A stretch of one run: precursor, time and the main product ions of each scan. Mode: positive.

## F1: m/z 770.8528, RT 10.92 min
m/e	relative abundance
158.9621	249
185.0019	91
226.9504	999
294.9398	105
309.8206	87
352.8855	83
354.9036	93
362.9244	322
405.2964	99
430.9182	355
431.9237	89
465.7612	81
498.8973	415
499.9018	134
566.8853	276
567.9037	95
570.4106	134
618.7325	87
634.8760	103
702.8631	109
742.9174	89
768.6052	79

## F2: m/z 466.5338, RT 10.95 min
m/e	relative abundance
158.9638	51
196.9986	62
226.9484	207
242.2865	68
243.2850	103
254.2875	96
264.9207	64
353.8016	54
420.7386	65
422.2628	64
430.2757	54
430.9282	90
463.5129	64
464.2802	67
466.5325	999

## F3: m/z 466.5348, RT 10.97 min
m/e	relative abundance
158.9613	76
207.1320	59
226.2471	64
226.9540	123
226.9992	66
230.9021	53
257.8483	69
259.9074	56
264.9240	51
273.0320	53
330.2446	56
333.8205	59
353.2781	70
362.9254	48
408.7415	54
446.2163	66
449.3751	51
463.7831	57
466.5331	999

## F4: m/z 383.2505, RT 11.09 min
m/e	relative abundance
147.9459	64
151.0255	77
159.0311	71
178.0502	73
217.1049	92
219.1048	133
245.1343	106
259.1537	80
261.1531	64
274.1863	64
275.1702	71
291.1871	67
294.6821	64
315.1742	77
315.2095	90
317.2101	199
318.2096	74
326.3164	69
342.2213	999
343.2251	195
344.2214	404
345.2229	127

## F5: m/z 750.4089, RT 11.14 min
m/e	relative abundance
158.9619	165
226.9528	205
261.1130	99
337.1135	94
340.9615	87
346.7970	89
362.9248	90
456.8288	108
634.8746	87
655.3619	90
664.8372	96
695.0139	83
702.9120	90
709.3793	999
710.3875	470
710.4568	115
711.3804	545
712.3861	145
746.8450	216
747.5718	227
747.8589	129
748.6161	96

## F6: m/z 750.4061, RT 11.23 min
m/e	relative abundance
226.9501	72
693.3423	96
709.3793	999
710.3829	619
710.5009	40
711.3756	613
712.3813	303
713.3929	85
747.8478	61

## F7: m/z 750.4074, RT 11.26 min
m/e	relative abundance
693.3440	52
709.3803	999
710.3844	332
711.3801	539
712.3806	197
713.3845	78

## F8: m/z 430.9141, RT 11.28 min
m/e	relative abundance
158.9635	207
184.8913	142
219.0998	85
223.9043	80
226.9523	999
227.9582	52
252.8683	75
294.9370	68
296.0155	78
311.2882	61
320.8594	90
321.1483	76
343.9563	99
362.9178	63
363.1870	102
363.9232	68
388.2324	71
428.3424	83
429.2598	57
429.3181	108

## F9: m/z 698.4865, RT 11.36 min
m/e	relative abundance
158.9618	418
186.8862	90
226.9504	999
226.9774	168
279.1081	105
288.1512	82
301.1913	95
326.3155	93
355.8994	86
361.1490	82
362.9248	183
378.8852	82
430.9144	440
456.8292	93
498.9022	143
566.8926	461
583.3004	111
634.8737	153
696.0485	92
696.5140	82
696.6450	84
698.4891	461

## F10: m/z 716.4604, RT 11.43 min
m/e	relative abundance
158.9652	171
180.1457	96
184.8969	109
206.1370	115
226.9517	358
227.9623	84
283.2661	84
294.9611	88
362.9261	86
371.1990	127
378.8989	171
430.9214	123
446.8653	103
457.3476	90
460.2267	133
463.2017	92
510.7763	88
605.7137	97
644.5964	103
646.6119	107
702.8726	129
716.4625	999

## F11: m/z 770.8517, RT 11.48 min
m/e	relative abundance
91.9837	78
154.0395	80
158.9632	303
159.9663	131
209.0879	85
226.9513	999
263.1234	85
294.9385	143
360.9463	82
362.9296	159
417.0113	89
430.9123	286
473.0643	165
474.0675	108
498.9012	362
506.2612	95
529.1319	95
566.8807	310
634.8701	205
698.5122	100
702.8691	95
770.8483	179

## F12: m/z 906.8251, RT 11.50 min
m/e	relative abundance
158.9611	151
226.9507	999
242.9269	79
268.9574	77
362.9270	128
430.9095	98
430.9460	135
494.5643	91
498.9012	148
538.2592	105
539.2521	164
565.2409	173
566.2446	145
570.3875	78
581.2640	113
627.2802	95
634.8773	281
702.8533	167
770.8511	202
838.8469	85
903.5590	262
904.5623	206

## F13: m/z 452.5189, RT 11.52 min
m/e	relative abundance
128.9516	72
175.0893	65
181.8263	85
227.1727	92
242.2804	52
250.8805	94
257.3016	89
261.0312	85
293.0009	87
296.3354	78
298.3087	72
382.8485	78
407.1168	79
413.2697	63
415.3665	87
437.5302	81
449.2688	83
450.2016	68
450.2386	81
450.7296	74
452.5146	999

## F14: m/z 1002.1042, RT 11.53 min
m/e	relative abundance
158.9653	93
226.9487	540
320.8608	87
362.9259	70
388.8469	93
404.2345	61
430.9153	113
441.2934	71
456.8318	112
494.5606	999
495.5630	263
498.8947	91
516.8690	62
518.3950	65
522.5951	61
599.7935	64
698.0724	61
732.7845	70
779.3177	61
830.2858	97
936.7783	80
937.3388	75

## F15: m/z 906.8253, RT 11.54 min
m/e	relative abundance
226.9489	999
228.9521	91
294.9341	87
362.9219	342
430.9084	148
494.5586	128
495.5788	88
498.8906	213
537.2532	77
538.2529	115
566.2503	87
566.8887	345
621.4614	70
625.2507	184
626.2512	70
634.8734	687
702.8590	226
704.8716	84
770.8450	254
838.8350	94
903.5573	392
904.5580	354

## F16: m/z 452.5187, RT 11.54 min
m/e	relative abundance
158.9584	94
178.9845	69
180.9817	71
187.0333	102
226.9504	53
227.2535	102
230.2577	87
255.2844	71
259.0442	108
325.3251	73
336.9104	71
371.1662	71
382.2914	140
383.0169	120
386.2319	71
443.1889	77
450.0956	81
450.2038	104
450.3236	96
450.7438	90
452.5148	999

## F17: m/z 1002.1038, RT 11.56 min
m/e	relative abundance
158.9627	213
226.9487	429
273.1793	98
362.9204	89
388.8517	89
430.9155	113
456.8130	89
477.2511	91
494.5635	999
495.5639	542
496.5385	139
496.5715	172
497.5813	96
634.8647	207
635.8832	89
770.4249	91
908.8273	128
922.9217	96
927.2560	122
953.2231	89
957.2277	98
988.2516	98

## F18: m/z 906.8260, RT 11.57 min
m/e	relative abundance
158.9640	119
226.9495	999
362.9223	192
430.9116	156
494.5599	123
534.2122	77
538.2524	67
539.2610	102
565.2437	84
566.8843	123
607.2537	81
625.2614	105
626.2679	85
634.8763	144
702.8641	234
703.8708	106
770.8483	249
772.8300	76
838.8336	67
886.5937	74
903.5612	125
904.5634	192

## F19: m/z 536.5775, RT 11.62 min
m/e	relative abundance
162.9459	86
226.9503	135
230.9355	100
254.2852	86
256.2636	104
279.2965	86
282.3172	143
284.2935	183
285.2990	126
336.9179	90
399.3882	116
399.8099	88
402.2172	94
439.4734	88
465.2144	108
466.9563	122
476.2446	96
492.5393	88
533.3249	149
533.8260	135
534.5494	118
536.5743	999

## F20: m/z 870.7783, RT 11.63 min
m/e	relative abundance
107.9729	121
158.9606	169
174.9422	127
198.9507	105
216.9213	115
226.9498	999
227.9549	184
269.9562	109
294.9490	167
362.9212	416
430.9129	299
452.5220	127
455.1981	109
566.8877	257
567.8801	136
634.8670	105
639.1670	125
702.8547	146
703.8970	119
770.8342	140
831.2956	109
867.5587	169

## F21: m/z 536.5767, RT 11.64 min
m/e	relative abundance
226.9496	128
254.2579	84
256.2676	73
282.3185	104
284.3001	128
285.2919	65
285.3140	101
366.1870	65
399.3752	73
441.3027	65
442.3311	61
458.3252	68
479.2759	75
483.5337	72
492.5560	121
521.5815	61
533.2966	65
533.3405	95
533.5485	72
534.3267	80
534.5495	138
536.5784	999

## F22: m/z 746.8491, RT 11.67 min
m/e	relative abundance
200.9497	61
226.9526	87
237.1695	43
269.1374	43
362.9236	41
430.9135	41
472.9084	43
494.5581	56
693.3533	89
694.3623	47
709.3804	999
710.3867	389
711.3834	212
746.8472	242

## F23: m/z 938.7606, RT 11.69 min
m/e	relative abundance
158.9816	360
186.1051	105
226.9769	999
227.9815	130
228.9843	148
229.9861	103
254.1869	100
277.2103	114
352.9337	180
362.9630	622
421.7148	130
430.9601	292
431.9705	100
498.9565	130
522.6584	333
523.6639	123
634.9499	171
671.0488	110
702.9360	219
770.9401	240
808.8724	107
833.9432	155

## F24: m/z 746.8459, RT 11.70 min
m/e	relative abundance
158.9908	48
226.9758	112
235.1584	66
693.4318	80
709.4576	999
710.4642	319
711.4607	90

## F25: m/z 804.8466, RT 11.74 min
m/e	relative abundance
158.9655	141
159.9653	108
226.9511	999
278.1786	78
296.9380	106
317.2092	87
329.2532	98
352.9105	89
362.9307	214
363.9278	82
376.2255	93
430.9122	195
434.8987	85
449.9059	80
492.8649	97
498.8967	111
499.8904	91
566.8865	162
567.8986	82
602.5854	80
702.8594	89
778.1141	80

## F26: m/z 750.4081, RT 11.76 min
m/e	relative abundance
216.2417	72
242.9129	49
243.9439	55
362.9261	128
383.2857	50
494.5623	51
501.1990	60
542.9467	60
566.9129	58
612.9244	51
653.3182	69
692.3541	54
693.3507	121
702.8699	59
709.3773	999
710.3821	710
711.3771	583
712.3784	285
713.3695	137
714.0530	58
746.5582	51
747.8480	109

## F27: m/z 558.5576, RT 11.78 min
m/e	relative abundance
149.1489	331
158.9786	643
199.1904	306
216.9448	362
218.9389	312
226.9743	999
320.3389	356
330.0043	343
353.0868	281
359.0548	268
362.9614	325
376.1732	362
420.9284	468
422.9658	306
423.9816	275
430.9583	356
434.9575	268
443.3454	281
525.4482	343
555.3978	312
555.6102	318
556.5945	318

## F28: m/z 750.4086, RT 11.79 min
m/e	relative abundance
90.9897	61
158.9738	90
226.9762	155
235.1496	58
352.8760	54
417.2463	61
441.3402	54
442.3360	57
634.9579	55
653.3936	73
685.8267	58
693.4233	85
695.4072	66
709.4515	999
710.4551	648
711.4518	360
712.4478	413
745.8350	62
746.9178	102
746.9769	85
747.9215	173
748.5318	77

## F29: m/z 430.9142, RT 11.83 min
m/e	relative abundance
158.9802	372
164.0862	71
184.9271	85
226.9757	999
227.9743	76
228.9775	50
233.1372	60
250.9017	71
293.1659	90
294.9783	56
297.0227	64
320.8943	56
362.9717	71
428.2684	69
428.3838	60
429.2804	64
429.3672	135

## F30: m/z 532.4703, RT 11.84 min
m/e	relative abundance
158.9780	202
160.9849	180
196.2245	109
226.9762	599
227.9808	118
256.2900	109
265.8183	127
280.3092	127
284.3274	406
291.8383	130
302.8829	118
318.0747	118
362.9714	130
420.2903	118
430.9606	93
453.8353	118
465.1714	127
498.8536	177
516.6043	109
530.3111	130
530.4444	357
530.5798	999

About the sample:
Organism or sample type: Cyanobacteria
Mass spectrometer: maXis
Study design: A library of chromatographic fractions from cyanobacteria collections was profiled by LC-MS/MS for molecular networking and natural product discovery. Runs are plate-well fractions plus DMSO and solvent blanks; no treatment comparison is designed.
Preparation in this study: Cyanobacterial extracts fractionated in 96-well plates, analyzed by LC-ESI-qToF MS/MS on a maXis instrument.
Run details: method: LC-ESI-qToF MS/MS, maXis
Dataset: Cyanobacteria
